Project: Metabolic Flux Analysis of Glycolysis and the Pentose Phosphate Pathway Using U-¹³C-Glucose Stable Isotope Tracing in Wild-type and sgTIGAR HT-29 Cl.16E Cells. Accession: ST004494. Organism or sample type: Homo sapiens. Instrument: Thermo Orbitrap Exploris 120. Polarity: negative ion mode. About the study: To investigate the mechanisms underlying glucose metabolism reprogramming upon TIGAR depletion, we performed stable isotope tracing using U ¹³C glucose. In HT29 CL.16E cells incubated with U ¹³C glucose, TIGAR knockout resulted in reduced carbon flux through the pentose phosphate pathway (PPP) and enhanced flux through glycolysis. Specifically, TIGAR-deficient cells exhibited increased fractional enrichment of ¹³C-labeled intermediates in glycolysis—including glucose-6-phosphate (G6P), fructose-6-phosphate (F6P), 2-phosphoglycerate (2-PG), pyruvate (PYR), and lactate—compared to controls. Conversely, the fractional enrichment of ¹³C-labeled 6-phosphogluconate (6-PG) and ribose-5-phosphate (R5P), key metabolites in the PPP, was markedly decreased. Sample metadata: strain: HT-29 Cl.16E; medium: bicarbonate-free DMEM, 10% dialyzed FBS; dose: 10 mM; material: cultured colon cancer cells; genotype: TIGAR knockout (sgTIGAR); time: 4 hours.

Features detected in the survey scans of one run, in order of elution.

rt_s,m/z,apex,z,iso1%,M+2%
321,353.0368,3.1e5,-,-,-
321,173.0446,2.4e5,-,-,-
321,533.0968,2.3e5,-,-,-
321,249.9846,2.0e5,-,-,-
321,366.0683,1.9e5,-,-,-
321,552.0687,1.7e5,-,-,-
322,136.0434,1.9e6,-,-,-
322,200.9863,1.7e6,1,6,-
322,339.0695,1.3e6,-,-,-
322,185.9774,9.9e5,-,-,-
322,147.0430,7.2e5,-,-,-
322,342.0796,5.5e5,-,-,-
322,187.9842,5.3e5,-,-,-
322,363.0581,5.2e5,-,-,-
322,134.0472,4.9e5,-,-,-
322,172.0412,4.3e5,-,-,-
322,129.0194,3.8e5,-,-,-
322,343.0829,3.6e5,-,-,-
322,78.9590,3.2e5,-,-,-
322,92.0345,3.1e5,-,-,-
322,532.0934,3.0e5,-,-,-
322,365.0649,2.7e5,-,-,-
322,364.0615,2.6e5,-,-,-
322,277.9974,2.4e5,-,-,-
322,331.0550,2.4e5,-,-,-
322,129.0324,2.2e5,-,-,-
322,184.9710,2.2e5,-,-,-
322,158.9391,2.0e5,-,-,-
322,641.0905,1.9e5,-,-,-
322,188.0021,1.9e5,-,-,-
322,265.1479,1.9e5,-,-,-
322,379.0322,1.9e5,-,-,-
322,228.0364,1.7e5,-,-,-
322,203.0866,1.8e6,-,-,-
322,168.0278,1.8e6,-,-,-
322,195.0331,1.4e6,-,-,-
322,201.0710,1.3e6,1,16,12
322,174.9884,2.7e5,-,-,-
322,375.0187,2.6e5,-,-,-
322,377.0255,2.3e5,1,38,-
322,355.0434,2.3e5,-,-,-
322,344.0862,1.9e5,-,-,-
322,316.0609,1.8e5,-,-,-
322,139.9809,1.7e5,-,-,-
322,305.0788,1.2e6,-,-,-
322,304.0754,1.1e6,-,-,-
322,196.0364,1.1e6,-,-,-
322,113.0155,1.0e6,-,-,-
322,306.0821,7.5e5,-,-,-
322,197.0398,6.9e5,-,-,-
322,330.0765,6.5e5,-,-,-
322,379.1358,4.3e5,-,-,-
322,307.0856,3.8e5,-,-,-
322,207.0614,3.0e5,-,-,-
322,464.0553,2.4e5,-,-,-
322,332.0832,2.0e5,-,-,-
322,361.0032,1.9e5,-,-,-
322,832.1078,1.9e5,-,-,-
322,514.0643,1.9e5,-,-,-
322,168.9703,1.9e5,-,-,-
322,516.0711,1.8e5,-,-,-
322,308.0888,1.7e5,-,-,-
322,112.0122,1.0e6,-,-,-
322,221.0771,9.4e5,-,-,-
322,323.0473,8.0e5,1,22,-
322,325.0540,7.1e5,-,-,-
322,345.0292,6.7e5,1,28,-
322,347.0358,5.0e5,-,-,-
322,239.0772,4.9e5,-,-,-
322,327.0608,4.4e5,-,-,-
322,204.0513,4.3e5,-,-,-
322,349.0425,3.3e5,-,-,-
322,348.0394,2.5e5,-,-,-
322,350.0460,2.2e5,-,-,-
322,100.0404,1.9e5,-,-,-
322,428.0575,1.8e5,-,-,-
322,339.0212,1.7e5,-,-,-
323,71.0139,1.6e6,-,-,-
323,116.0265,8.1e5,-,-,-
323,117.0298,6.6e5,-,-,-
323,194.0298,6.0e5,-,-,-
323,404.5589,5.1e5,2,34,-
323,72.0172,5.0e5,-,-,-
323,74.0239,5.0e5,-,-,-
323,223.0838,4.0e5,1,24,-
323,326.0573,3.7e5,-,-,-
323,403.5554,3.7e5,-,-,-
323,218.0670,3.3e5,-,-,-
323,810.1248,2.3e5,-,-,-
323,372.9634,2.2e5,-,-,-
323,74.0158,2.0e5,-,-,-
323,504.0620,1.9e5,-,-,-
323,173.0092,1.3e6,1,12,21
323,73.0206,7.9e5,-,-,-
323,84.9387,3.3e5,-,-,-
323,144.9792,3.0e5,-,-,-
323,407.0672,2.1e5,-,-,-
323,119.0171,8.3e5,-,-,-
323,527.0001,4.3e5,1,43,-
323,72.0091,3.5e5,-,-,-
323,154.9986,2.9e5,-,-,-
323,294.0733,2.8e5,-,-,-
323,332.0170,2.3e5,-,-,-
323,349.9976,2.3e5,-,-,-
323,502.0554,1.9e5,-,-,-
324,333.0203,8.5e5,-,-,-
324,113.0155,8.0e5,-,-,-
324,334.0237,6.6e5,-,-,-
324,199.0555,3.6e5,-,-,-
324,489.0429,2.9e5,-,-,-
324,488.0398,2.7e5,-,-,-
324,336.0305,2.4e5,-,-,-
324,346.9875,2.4e5,-,-,-
324,490.0463,2.4e5,-,-,-
324,348.9942,2.1e5,-,-,-
324,445.0792,1.9e5,-,-,-
324,667.0478,1.7e5,-,-,-
324,292.0665,1.3e6,-,-,-
324,115.9207,1.0e6,-,-,-
324,309.0317,9.0e5,1,25,-
324,311.0384,8.6e5,-,-,-
324,293.0699,7.2e5,-,-,-
324,312.0417,6.5e5,-,-,-
324,197.0398,4.8e5,-,-,-
324,143.9758,4.8e5,-,-,-
324,335.0271,4.6e5,-,-,-
324,313.0451,4.0e5,-,-,-
324,126.9687,3.2e5,-,-,-
324,284.0541,3.2e5,-,-,-
324,314.0485,2.5e5,-,-,-
324,491.0497,2.2e5,-,-,-
324,315.0518,2.0e5,1,35,-
324,668.0512,1.7e5,-,-,-
324,331.0136,1.0e6,-,-,-
324,265.0331,9.4e5,-,-,-
324,125.9653,5.8e5,-,-,-
324,231.9555,3.2e5,-,-,-
324,145.9826,2.0e5,-,-,-
324,294.9934,2.0e5,-,-,-
324,307.1147,1.4e6,1,15,-
324,99.9258,3.6e5,-,-,-
325,100.9336,1.2e6,-,-,-
325,272.0541,1.9e5,-,-,-
325,280.1038,3.6e5,1,14,-
325,154.0122,3.1e5,-,-,-
325,220.0179,2.7e5,-,-,-
325,233.0690,2.3e5,-,-,-
325,225.0993,1.3e6,-,-,-
325,194.9058,1.2e6,-,-,-
325,217.0078,8.5e5,1,13,-
325,219.0145,4.2e5,-,-,-
325,323.0287,2.5e5,-,-,-
325,655.2814,2.2e5,-,-,-
325,238.0220,2.0e5,-,-,-
326,647.2547,5.5e5,1,10,5
326,357.1038,4.4e5,1,13,-
326,236.0153,4.2e5,-,-,-
326,231.0235,1.9e5,-,-,-
326,328.0454,1.8e5,1,27,-
326,644.2446,5.8e5,1,14,17
326,632.2044,3.5e5,1,28,10
327,225.0993,1.9e6,1,10,-
327,194.9059,1.3e6,-,-,-
327,154.0622,3.9e5,-,-,-
327,310.0770,2.9e5,1,10,-
327,239.0398,1.7e5,-,-,-
328,146.9660,1.8e6,-,-,-
328,116.9286,8.0e5,-,-,-
328,128.0353,3.1e5,-,-,-
328,243.0623,2.7e5,1,10,-
328,116.9725,2.0e5,-,-,-
328,284.0332,1.9e5,-,-,-
328,257.0780,1.9e5,1,15,-
328,92.0345,1.8e5,-,-,-
328,193.0354,1.7e5,-,-,-
329,143.9915,5.0e5,-,-,-
330,116.9725,2.4e5,-,-,-
330,194.9059,1.3e6,-,-,-
330,334.1257,7.4e5,1,15,-
331,188.0564,1.8e5,1,11,-
331,143.9915,5.7e5,-,-,-
331,195.9058,2.1e5,-,-,-
331,283.0286,1.7e5,-,-,-
331,387.0262,2.6e5,-,-,-
331,223.0200,2.6e5,-,-,-
331,410.9874,1.7e5,1,11,-
332,305.0231,3.6e5,-,-,-
332,117.0194,1.5e6,-,-,-
332,73.0295,1.4e6,-,-,-
333,174.0408,1.0e6,1,8,18
333,75.0362,3.8e5,-,-,-
333,130.0510,1.7e5,-,-,-
333,121.0328,8.6e5,-,-,-
334,221.0044,1.9e5,-,-,-
334,120.0294,1.5e6,-,-,-
334,75.0362,1.4e6,-,-,-
334,74.0329,9.6e5,-,-,-
334,99.0088,7.5e5,1,7,-
334,76.0396,7.2e5,-,-,-
334,101.0155,2.3e5,-,-,-
334,174.0164,3.4e5,-,-,-
334,193.0259,2.0e5,-,-,-
335,258.0384,8.0e5,-,-,-
335,134.8947,7.8e5,-,-,-
335,343.0911,5.7e5,-,-,-
335,171.0064,4.3e5,-,-,-
335,243.0275,3.2e5,-,-,-
335,745.0847,1.7e5,1,52,-
335,352.0565,4.1e5,-,-,-
335,273.9417,2.6e5,-,-,-
335,197.0398,2.0e5,-,-,-
335,114.0189,1.8e5,-,-,-
335,650.0371,3.3e5,-,-,-
335,635.5809,3.0e5,1,47,81
335,323.0287,1.9e5,-,-,-
335,571.0953,1.7e5,-,-,-
335,111.0200,7.6e5,1,13,-
335,714.0259,5.2e5,-,-,-
335,305.0419,4.7e5,-,-,-
335,652.0573,3.9e5,-,-,-
335,216.9846,3.6e5,-,-,-
335,203.0231,3.5e5,-,-,-
335,88.0404,3.4e5,-,-,-
335,644.0300,3.3e5,-,-,-
335,92.0345,2.8e5,-,-,-
335,697.0948,2.8e5,-,-,-
335,719.0434,2.8e5,1,54,-
335,718.0867,2.7e5,-,-,-
335,657.0595,2.1e5,-,-,-
335,303.0352,2.0e5,-,-,-
335,96.9601,2.0e5,-,-,-
335,949.6089,1.9e5,-,-,-
335,507.0905,1.9e5,-,-,-
335,955.6291,1.9e5,-,-,-
335,654.0516,1.9e5,-,-,-
335,151.5197,1.9e5,-,-,-
335,688.9966,1.8e5,-,-,-
336,203.0866,1.6e6,-,-,-
336,634.0763,1.6e6,1,65,-
336,302.5335,1.1e6,-,-,-
336,633.0729,1.1e6,-,-,-
336,639.0928,8.7e5,-,-,-
336,309.0553,7.1e5,2,50,-
336,705.9993,6.7e5,1,28,-
336,632.0695,6.1e5,-,-,-
336,640.0967,6.1e5,-,-,-
336,305.5436,5.6e5,2,57,-
336,658.0646,5.2e5,-,-,-
336,663.0814,3.1e5,-,-,-
336,712.0194,3.1e5,-,-,-
336,502.0739,3.0e5,-,-,-
336,308.0519,3.0e5,2,52,-
336,158.9391,3.0e5,-,-,-
336,179.0561,3.0e5,-,-,-
336,692.0785,2.8e5,-,-,-
336,563.0683,2.6e5,-,-,-
336,711.0161,2.6e5,-,-,-
336,643.0611,2.4e5,-,-,-
336,696.0912,2.3e5,-,-,-
336,723.1038,2.2e5,-,-,-
336,695.0883,2.0e5,-,-,-
336,174.9884,1.9e5,-,-,-
336,500.0670,1.9e5,-,-,-
336,657.0744,1.9e5,-,-,-
336,963.1100,1.8e5,2,111,-
336,973.1017,1.7e5,-,-,-
336,201.0710,9.7e5,1,23,18
336,306.5469,9.1e5,1,8,17
336,684.0513,4.5e5,-,-,-
336,196.8948,4.2e5,-,-,-
336,631.0659,3.6e5,2,51,-
336,494.0470,3.1e5,-,-,-
336,710.0607,3.0e5,1,38,-
336,638.5911,2.6e5,1,48,47
336,168.9812,2.0e5,-,-,-
336,281.2486,2.0e5,-,-,-
336,290.0653,1.9e5,-,-,-
336,649.5826,1.8e5,-,-,-
336,201.0255,1.8e6,-,-,-
336,271.9261,1.1e6,-,-,-
336,111.0088,9.0e5,-,-,-
336,96.9696,8.8e5,-,-,-
336,78.9590,5.8e5,-,-,-
336,634.5776,4.7e5,-,-,-
336,172.0008,3.4e5,-,-,-
336,645.5688,2.8e5,2,67,-
336,656.0577,2.7e5,2,44,-
336,282.0384,1.9e5,-,-,-
336,87.0087,1.7e5,-,-,-
336,666.0118,1.7e5,-,-,-
337,133.0143,8.0e5,-,-,-
337,101.0244,6.4e5,-,-,-
337,231.0623,5.9e5,-,-,-
337,112.0121,5.0e5,-,-,-
337,196.0365,4.7e5,-,-,-
337,113.0155,4.0e5,-,-,-
337,740.0678,3.9e5,-,-,-
337,145.0143,3.4e5,-,-,-
337,732.0406,3.3e5,-,-,-
337,102.0278,3.1e5,-,-,-
337,136.8917,2.9e5,-,-,-
337,115.0222,2.6e5,-,-,-
337,173.0091,2.1e5,-,-,-
337,147.0210,2.0e5,-,-,-
337,306.0692,2.5e5,1,26,-
337,272.8832,1.9e5,-,-,-
338,194.9059,1.3e6,-,-,-
338,300.0490,6.4e5,1,9,-
338,308.0759,4.6e5,-,-,-
338,154.0622,1.9e5,-,-,-
338,387.0262,2.2e5,-,-,-
338,116.9725,2.1e5,-,-,-
338,283.0286,1.7e5,-,-,-
338,318.0611,5.6e5,1,31,13
338,305.0231,3.0e5,1,11,-
338,223.0200,2.3e5,1,6,-
338,313.0443,1.7e5,1,9,-
339,143.9915,5.2e5,-,-,-
339,146.9660,1.8e6,-,-,-
340,131.0260,3.0e5,-,-,-
340,174.0408,1.7e5,-,-,-
340,151.0433,2.8e5,-,-,-
340,195.9058,2.1e5,-,-,-
340,168.0431,7.9e5,1,4,-
340,149.0366,7.2e5,-,-,-
340,250.0462,2.2e5,-,-,-
340,150.0399,2.1e5,-,-,-
340,354.0312,2.1e5,1,11,-
340,147.0299,1.7e6,1,8,-
340,129.0194,1.3e6,1,7,-
340,131.0261,5.5e5,-,-,-
340,133.0327,1.9e5,-,-,-
341,78.9590,1.7e6,-,-,-
341,415.0623,3.1e5,1,13,-
341,282.9577,3.5e5,-,-,-
341,336.0694,1.7e6,1,6,-
341,111.0088,1.5e6,-,-,-
341,133.0143,9.2e5,-,-,-
341,196.0365,7.1e5,-,-,-
341,113.0155,6.8e5,-,-,-
341,112.0121,6.2e5,-,-,-
341,393.1086,4.2e5,-,-,-
341,304.0610,3.4e5,-,-,-
341,115.0222,3.4e5,-,-,-
341,114.0188,2.9e5,-,-,-
341,160.0252,2.7e5,-,-,-
341,572.9769,2.6e5,-,-,-
341,173.0091,2.5e5,-,-,-
341,116.0256,2.1e5,-,-,-
341,260.8923,1.8e5,-,-,-
341,136.0243,1.8e5,-,-,-
342,426.0127,1.8e6,1,14,-
342,431.0291,9.4e5,1,27,-
342,453.0181,6.0e5,-,-,-
342,280.0616,3.8e5,-,-,-
342,202.9690,8.4e5,-,-,-
342,275.0449,5.1e5,-,-,-
342,216.9846,3.1e5,-,-,-
343,345.0088,1.5e6,-,-,-
343,254.9133,1.1e6,-,-,-
343,330.8793,5.8e5,-,-,-
343,298.8584,4.1e5,-,-,-
343,804.2182,3.4e5,-,-,-
343,338.9887,3.1e5,-,-,-
343,420.8680,2.5e5,-,-,-
343,684.8310,2.0e5,-,-,-
343,279.9491,1.9e5,-,-,-
343,413.8704,1.8e5,-,-,-
343,436.8278,1.8e6,-,-,-
343,316.8690,1.7e6,-,-,-
343,178.9402,1.7e6,-,-,-
343,488.8772,9.5e5,-,-,-
343,174.9469,9.2e5,-,-,-
343,296.8948,7.1e5,-,-,-
343,260.9391,5.4e5,-,-,-
343,202.9322,4.9e5,-,-,-
343,586.8540,4.2e5,-,-,-
343,610.7996,4.1e5,-,-,-
343,160.9296,3.6e5,-,-,-
343,608.8359,3.6e5,-,-,-
343,428.8561,2.5e5,-,-,-
343,618.7853,2.1e5,-,-,-
343,188.9533,1.9e5,-,-,-
343,652.7558,1.9e5,-,-,-
343,218.9327,1.8e5,-,-,-
343,390.9003,1.8e6,-,-,-
343,398.8861,1.6e6,-,-,-
343,201.0710,1.1e6,1,16,19
343,510.8588,5.0e5,-,-,-
343,74.0247,2.1e5,-,-,-
343,237.9023,1.9e5,-,-,-
343,412.8822,1.5e6,-,-,-
343,318.9198,3.7e5,-,-,-
343,232.9024,3.2e5,-,-,-
343,458.8098,2.0e5,-,-,-
343,336.8768,1.8e5,-,-,-
344,412.8697,1.0e6,-,-,-
344,534.8049,4.6e5,-,-,-
344,556.7867,3.8e5,-,-,-
344,554.7788,3.4e5,-,-,-
